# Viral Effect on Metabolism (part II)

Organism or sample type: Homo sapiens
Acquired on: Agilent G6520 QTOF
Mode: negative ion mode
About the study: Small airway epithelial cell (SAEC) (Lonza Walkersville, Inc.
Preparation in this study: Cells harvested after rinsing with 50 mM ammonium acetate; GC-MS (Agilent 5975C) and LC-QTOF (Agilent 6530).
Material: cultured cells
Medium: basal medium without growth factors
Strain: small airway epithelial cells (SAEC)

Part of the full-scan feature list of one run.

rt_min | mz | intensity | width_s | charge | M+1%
7.50 | 475.292 | 1.2e3 | 57 | - | -
7.51 | 334.144 | 2.0e3 | 57 | - | -
7.51 | 217.025 | 1.8e3 | 6 | - | -
7.55 | 221.033 | 1.6e3 | 14 | - | -
7.55 | 223.077 | 1.5e3 | 56 | - | -
7.55 | 216.075 | 1.2e3 | 26 | - | -
7.56 | 307.014 | 1.8e3 | 21 | - | -
7.56 | 269.047 | 1.1e3 | 8 | - | -
7.58 | 365.259 | 1.4e3 | 21 | - | -
7.58 | 156.948 | 1.3e3 | 12 | - | -
7.58 | 289.119 | 1.2e3 | 9 | - | -
7.60 | 347.087 | 1.4e3 | 26 | - | -
7.60 | 143.034 | 1.3e3 | 8 | - | -
7.61 | 287.097 | 1.8e3 | 6 | - | -
7.61 | 407.278 | 1.3e3 | 11 | - | -
7.65 | 235.044 | 1.5e3 | 15 | - | -
7.65 | 289.074 | 1.4e3 | 8 | - | -
7.66 | 262.073 | 2.1e3 | 12 | - | -
7.66 | 377.187 | 1.1e3 | 14 | - | -
7.68 | 285.261 | 1.4e3 | 37 | - | -
7.70 | 232.086 | 1.2e3 | 20 | - | -
7.71 | 312.991 | 1.1e3 | 10 | - | -
7.73 | 257.049 | 1.6e3 | 15 | - | -
7.73 | 194.985 | 1.4e3 | 18 | - | -
7.75 | 418.252 | 1.2e3 | 6 | - | -
7.76 | 165.023 | 1.7e3 | 87 | - | -
7.78 | 186.975 | 1.3e3 | 40 | - | -
7.78 | 443.091 | 1.2e3 | 32 | - | -
7.80 | 196.995 | 2.0e3 | 37 | - | -
7.80 | 271.027 | 2.0e3 | 11 | - | -
7.80 | 194.987 | 1.6e3 | 61 | - | -
7.80 | 361.192 | 1.1e3 | 27 | - | -
7.81 | 248.048 | 2.4e3 | 48 | - | -
7.81 | 473.283 | 1.3e3 | 32 | - | -
7.83 | 267.143 | 1.5e3 | 16 | - | -
7.83 | 289.075 | 1.4e3 | 14 | - | -
7.83 | 289.117 | 1.4e3 | 9 | - | -
7.83 | 369.099 | 1.2e3 | 24 | - | -
7.83 | 145.032 | 1.2e3 | 26 | - | -
7.85 | 234.049 | 1.2e3 | 59 | - | -
7.85 | 366.052 | 1.2e3 | 15 | - | -
7.85 | 215.043 | 1.2e3 | 25 | - | -
7.85 | 418.247 | 1.2e3 | 9 | - | -
7.88 | 215.039 | 1.4e3 | 12 | - | -
7.88 | 210.920 | 1.2e3 | 8 | - | -
7.90 | 287.101 | 2.0e3 | 125 | - | -
7.93 | 444.972 | 1.9e3 | 190 | - | -
7.93 | 390.813 | 1.2e3 | 35 | - | -
7.95 | 235.043 | 1.6e3 | 19 | - | -
7.95 | 257.237 | 1.2e3 | 52 | - | -
7.96 | 321.212 | 1.5e3 | 19 | - | -
8.00 | 257.045 | 1.7e3 | 11 | - | -
8.00 | 145.033 | 1.3e3 | 17 | - | -
8.00 | 418.251 | 1.3e3 | 13 | - | -
8.00 | 956.972 | 1.2e3 | 22 | - | -
8.00 | 305.031 | 1.1e3 | 12 | - | -
8.01 | 262.074 | 2.2e3 | 60 | - | -
8.01 | 277.055 | 1.4e3 | 16 | - | -
8.01 | 287.045 | 1.1e3 | 20 | - | -
8.03 | 312.987 | 1.5e3 | 63 | - | -
8.03 | 178.976 | 1.5e3 | 39 | - | -
8.03 | 210.916 | 1.4e3 | 6 | - | -
8.03 | 352.088 | 1.1e3 | 16 | - | -
8.05 | 250.037 | 1.3e3 | 27 | - | -
8.08 | 388.137 | 1.6e3 | 7 | - | -
8.08 | 352.856 | 1.3e3 | 121 | - | -
8.10 | 194.990 | 1.3e3 | 8 | - | -
8.10 | 272.085 | 1.2e3 | 19 | - | -
8.11 | 334.144 | 1.9e3 | 56 | - | -
8.11 | 347.085 | 1.3e3 | 20 | - | -
8.13 | 365.260 | 1.7e3 | 7 | - | -
8.13 | 267.146 | 1.3e3 | 16 | - | -
8.13 | 265.030 | 1.2e3 | 25 | - | -
8.15 | 380.976 | 2.0e3 | 241 | - | -
8.15 | 344.991 | 1.7e3 | 15 | - | -
8.15 | 215.038 | 1.5e3 | 16 | - | -
8.15 | 463.276 | 1.2e3 | 9 | - | -
8.16 | 307.014 | 1.9e3 | 7 | - | -
8.16 | 196.996 | 1.7e3 | 42 | - | -
8.16 | 530.969 | 1.2e3 | 9 | - | -
8.16 | 366.106 | 1.1e3 | 17 | - | -
8.16 | 449.282 | 1.1e3 | 19 | - | -
8.18 | 194.994 | 1.4e3 | 12 | - | -
8.20 | 263.102 | 1.7e3 | 67 | - | -
8.20 | 221.030 | 1.5e3 | 18 | - | -
8.21 | 145.031 | 1.1e3 | 9 | - | -
8.23 | 217.026 | 1.5e3 | 21 | - | -
8.23 | 235.040 | 1.5e3 | 6 | - | -
8.23 | 183.009 | 1.3e3 | 24 | - | -
8.23 | 272.089 | 1.1e3 | 16 | - | -
8.25 | 447.276 | 1.5e3 | 9 | - | -
8.25 | 446.270 | 1.2e3 | 31 | - | -
8.25 | 369.097 | 1.2e3 | 14 | - | -
8.26 | 461.284 | 1.4e3 | 8 | - | -
8.31 | 397.141 | 1.9e3 | 9 | - | -
8.31 | 365.259 | 1.7e3 | 6 | - | -
8.31 | 178.975 | 1.5e3 | 14 | - | -
8.31 | 289.074 | 1.5e3 | 23 | - | -
8.31 | 194.991 | 1.4e3 | 14 | - | -
8.33 | 344.989 | 1.7e3 | 25 | - | -
8.33 | 277.052 | 1.4e3 | 21 | - | -
8.35 | 235.044 | 1.5e3 | 9 | - | -
8.35 | 119.136 | 1.4e3 | 8 | - | -
8.35 | 254.075 | 1.2e3 | 5 | - | -
8.36 | 316.062 | 1.6e3 | 70 | - | -
8.36 | 215.041 | 1.5e3 | 7 | - | -
8.36 | 172.025 | 1.4e3 | 17 | - | -
8.36 | 254.022 | 1.2e3 | 17 | - | -
8.36 | 473.287 | 1.2e3 | 18 | - | -
8.36 | 212.071 | 1.1e3 | 57 | - | -
8.38 | 195.044 | 1.2e3 | 10 | - | -
8.38 | 390.248 | 1.2e3 | 19 | - | -
8.38 | 84.047 | 1.1e3 | 9 | - | -
8.40 | 447.272 | 1.8e3 | 72 | - | -
8.40 | 272.085 | 1.2e3 | 10 | - | -
8.40 | 449.279 | 1.1e3 | 18 | - | -
8.41 | 430.974 | 1.8e3 | 153 | - | -
8.43 | 254.071 | 1.2e3 | 6 | - | -
8.45 | 210.920 | 1.2e3 | 17 | - | -
8.45 | 434.277 | 1.1e3 | 13 | - | -
8.46 | 145.034 | 1.2e3 | 22 | - | -
8.48 | 171.102 | 1.5e3 | 75 | - | -
8.48 | 462.271 | 1.3e3 | 24 | - | -
8.50 | 261.125 | 1.5e3 | 79 | - | -
8.50 | 186.974 | 1.3e3 | 74 | - | -
8.50 | 352.856 | 1.3e3 | 54 | - | -
8.50 | 183.016 | 1.2e3 | 16 | - | -
8.50 | 366.052 | 1.1e3 | 22 | - | -
8.51 | 418.248 | 1.4e3 | 52 | - | -
8.51 | 196.999 | 1.3e3 | 9 | - | -
8.51 | 315.249 | 1.2e3 | 6 | - | -
8.51 | 156.950 | 1.2e3 | 24 | - | -
8.53 | 178.978 | 1.5e3 | 15 | - | -
8.53 | 474.968 | 1.3e3 | 23 | - | -
8.55 | 254.024 | 1.3e3 | 19 | - | -
8.55 | 285.260 | 1.2e3 | 13 | - | -
8.55 | 289.118 | 1.1e3 | 12 | - | -
8.56 | 544.960 | 1.5e3 | 10 | - | -
8.60 | 461.290 | 1.7e3 | 30 | - | -
8.60 | 250.982 | 1.2e3 | 18 | - | -
8.60 | 312.991 | 1.1e3 | 16 | - | -
8.61 | 269.045 | 1.5e3 | 51 | - | -
8.63 | 289.077 | 1.4e3 | 9 | - | -
8.63 | 215.040 | 1.4e3 | 24 | - | -
8.63 | 194.985 | 1.2e3 | 10 | - | -
8.63 | 390.242 | 1.2e3 | 7 | - | -
8.65 | 344.987 | 1.7e3 | 18 | - | -
8.65 | 365.255 | 1.3e3 | 21 | - | -
8.66 | 316.063 | 1.9e3 | 45 | - | -
8.66 | 377.185 | 1.3e3 | 11 | - | -
8.66 | 441.106 | 1.3e3 | 32 | - | -
8.66 | 455.119 | 1.3e3 | 35 | - | -
8.68 | 289.072 | 1.4e3 | 14 | - | -
8.68 | 367.062 | 1.2e3 | 17 | - | -
8.68 | 294.985 | 1.2e3 | 12 | - | -
8.70 | 267.144 | 1.5e3 | 32 | - | -
8.71 | 269.247 | 1.7e3 | 8 | - | -
8.71 | 544.965 | 1.5e3 | 73 | - | -
8.71 | 423.091 | 1.2e3 | 27 | - | -
8.71 | 195.043 | 1.2e3 | 8 | - | -
8.73 | 276.050 | 2.1e3 | 66 | - | -
8.73 | 275.044 | 1.3e3 | 10 | - | -
8.73 | 470.256 | 1.2e3 | 15 | - | -
8.73 | 305.032 | 1.1e3 | 11 | - | -
8.73 | 112.986 | 1.1e3 | 93 | - | -
8.74 | 347.087 | 1.7e3 | 52 | - | -
8.74 | 388.813 | 1.2e3 | 11 | - | -
8.76 | 208.936 | 1.7e3 | 12 | - | -
8.76 | 250.039 | 1.5e3 | 19 | - | -
8.78 | 329.091 | 1.2e3 | 28 | - | -
8.79 | 217.025 | 2.2e3 | 18 | - | -
8.79 | 277.053 | 1.5e3 | 17 | - | -
8.81 | 194.989 | 1.6e3 | 20 | - | -
8.81 | 605.997 | 1.4e3 | 477 | - | -
8.81 | 502.250 | 1.3e3 | 39 | - | -
8.83 | 341.029 | 2.2e3 | 91 | - | -
8.83 | 317.092 | 1.7e3 | 28 | - | -
8.84 | 262.072 | 1.8e3 | 13 | - | -
8.84 | 235.000 | 1.7e3 | 27 | - | -
8.84 | 250.980 | 1.5e3 | 31 | - | -
8.84 | 250.041 | 1.5e3 | 13 | - | -
8.84 | 326.022 | 1.2e3 | 41 | - | -
8.86 | 265.028 | 1.7e3 | 38 | - | -
8.86 | 287.096 | 1.6e3 | 23 | - | -
8.86 | 208.933 | 1.5e3 | 11 | - | -
8.86 | 251.038 | 1.3e3 | 16 | - | -
8.86 | 434.277 | 1.2e3 | 12 | - | -
8.86 | 340.033 | 1.2e3 | 22 | - | -
8.86 | 437.107 | 1.1e3 | 29 | - | -
8.88 | 277.049 | 1.4e3 | 12 | - | -
8.89 | 449.971 | 1.5e3 | 25 | - | -
8.91 | 269.247 | 2.0e3 | 25 | - | -
8.93 | 365.254 | 1.6e3 | 13 | - | -
8.93 | 475.288 | 1.4e3 | 25 | - | -
8.96 | 263.048 | 2.3e3 | 10 | - | -
8.96 | 171.102 | 1.6e3 | 37 | - | -
8.96 | 487.282 | 1.6e3 | 48 | - | -
8.96 | 463.282 | 1.2e3 | 21 | - | -
8.96 | 305.031 | 1.2e3 | 4 | - | -
8.96 | 377.189 | 1.2e3 | 8 | - | -
